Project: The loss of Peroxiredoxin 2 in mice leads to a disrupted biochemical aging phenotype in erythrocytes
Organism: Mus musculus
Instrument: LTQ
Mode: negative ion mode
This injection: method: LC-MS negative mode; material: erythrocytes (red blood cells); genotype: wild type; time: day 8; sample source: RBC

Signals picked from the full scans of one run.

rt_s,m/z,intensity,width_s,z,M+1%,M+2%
274,384.8,1.9e3,2,-,-,-
274,309.0,1.8e3,5,-,-,-
274,399.7,1.6e3,4,-,-,-
274,511.5,1.5e3,11,-,-,-
274,689.4,1.5e3,3,-,-,-
274,514.4,4.3e3,2,-,-,-
274,372.7,3.6e3,16,-,-,-
274,434.2,1.9e3,10,-,-,-
274,496.3,1.9e3,5,-,-,-
274,446.7,1.9e3,9,-,-,-
274,688.5,1.4e3,8,-,-,-
274,322.5,1.4e3,14,-,-,-
274,484.0,1.3e3,4,-,-,-
275,328.5,3.2e3,15,-,-,-
275,326.4,3.0e3,5,-,-,-
275,459.3,2.6e3,3,-,-,-
275,613.0,1.8e3,8,-,-,-
275,546.3,1.7e3,6,-,-,-
275,321.5,1.7e3,4,-,-,-
275,594.2,1.5e3,8,-,-,-
275,516.7,1.5e3,6,-,-,-
275,449.5,1.3e3,4,-,-,-
275,416.7,2.9e3,5,-,-,-
275,342.8,2.8e3,5,-,-,-
275,476.4,2.6e3,4,-,-,-
275,442.3,2.1e3,8,-,-,-
275,353.1,1.9e3,8,-,-,-
275,401.9,1.8e3,11,-,-,-
275,704.5,1.7e3,5,-,-,-
275,427.2,1.7e3,8,-,-,-
275,397.6,1.6e3,5,-,-,-
275,408.9,1.5e3,3,-,-,-
275,380.5,1.4e3,7,-,-,-
276,415.2,2.0e3,4,-,-,-
276,517.5,1.9e3,3,-,-,-
276,345.2,1.9e3,3,-,-,-
276,456.0,1.9e3,3,-,-,-
276,524.8,1.6e3,4,-,-,-
276,485.6,1.6e3,5,-,-,-
276,362.4,1.4e3,5,-,-,-
276,701.5,1.3e3,6,-,-,-
276,242.2,4.1e3,7,-,-,-
276,266.2,4.0e3,3,-,-,-
276,314.7,3.3e3,7,-,-,-
276,363.6,2.6e3,5,-,-,-
276,673.0,2.4e3,3,-,-,-
276,501.9,2.3e3,5,-,-,-
276,329.6,2.2e3,4,-,-,-
276,343.9,2.2e3,9,-,-,-
276,448.6,1.7e3,2,-,-,-
276,696.7,1.5e3,4,-,-,-
276,381.3,1.4e3,2,-,-,-
276,490.1,1.4e3,4,-,-,-
276,526.3,1.3e3,6,-,-,-
277,262.2,3.3e3,3,-,-,-
277,264.2,2.8e3,5,-,-,-
277,398.8,2.4e3,12,-,-,-
277,506.7,2.2e3,6,-,-,-
277,387.3,2.2e3,4,-,-,-
277,378.6,1.7e3,3,-,-,-
277,385.4,1.7e3,6,-,-,-
277,337.1,1.6e3,4,-,-,-
277,302.2,1.6e3,6,-,-,-
277,481.1,1.5e3,3,-,-,-
277,415.8,1.5e3,6,-,-,-
277,526.8,1.4e3,4,-,-,-
277,420.5,1.4e3,9,-,-,-
277,563.9,1.3e3,3,-,-,-
277,122.4,1.5e4,5,-,-,-
277,144.3,6.8e3,6,-,-,-
277,321.1,3.1e3,3,-,-,-
277,371.2,2.4e3,2,-,-,-
277,424.6,2.3e3,5,-,-,-
277,456.6,1.8e3,9,-,-,-
277,470.0,1.6e3,6,-,-,-
277,428.8,1.5e3,4,-,-,-
277,274.2,1.4e3,9,-,-,-
278,405.3,1.5e4,2,1,41,14
278,859.0,6.5e3,3,1,66,27
278,872.8,3.6e3,3,1,46,25
278,226.2,3.4e3,5,-,-,-
278,390.7,1.8e3,5,-,-,-
278,488.9,1.7e3,4,-,-,-
278,443.7,1.6e3,11,-,-,-
278,450.8,1.6e3,7,-,-,-
278,315.7,1.3e3,6,-,-,-
278,453.5,2.1e3,1,-,-,-
278,671.9,1.9e3,6,-,-,-
278,498.4,1.8e3,4,-,-,-
278,399.1,1.7e3,4,-,-,-
278,354.5,1.7e3,9,-,-,-
278,454.7,1.4e3,14,-,-,-
279,266.4,7.0e3,4,-,-,-
279,338.7,3.0e3,7,-,-,-
279,482.5,2.5e3,3,-,-,-
279,566.3,1.9e3,3,1,37,-
279,336.1,1.8e3,2,-,-,-
279,760.2,1.7e3,5,-,-,-
279,480.3,1.5e3,2,-,-,-
279,441.9,1.4e3,3,-,-,-
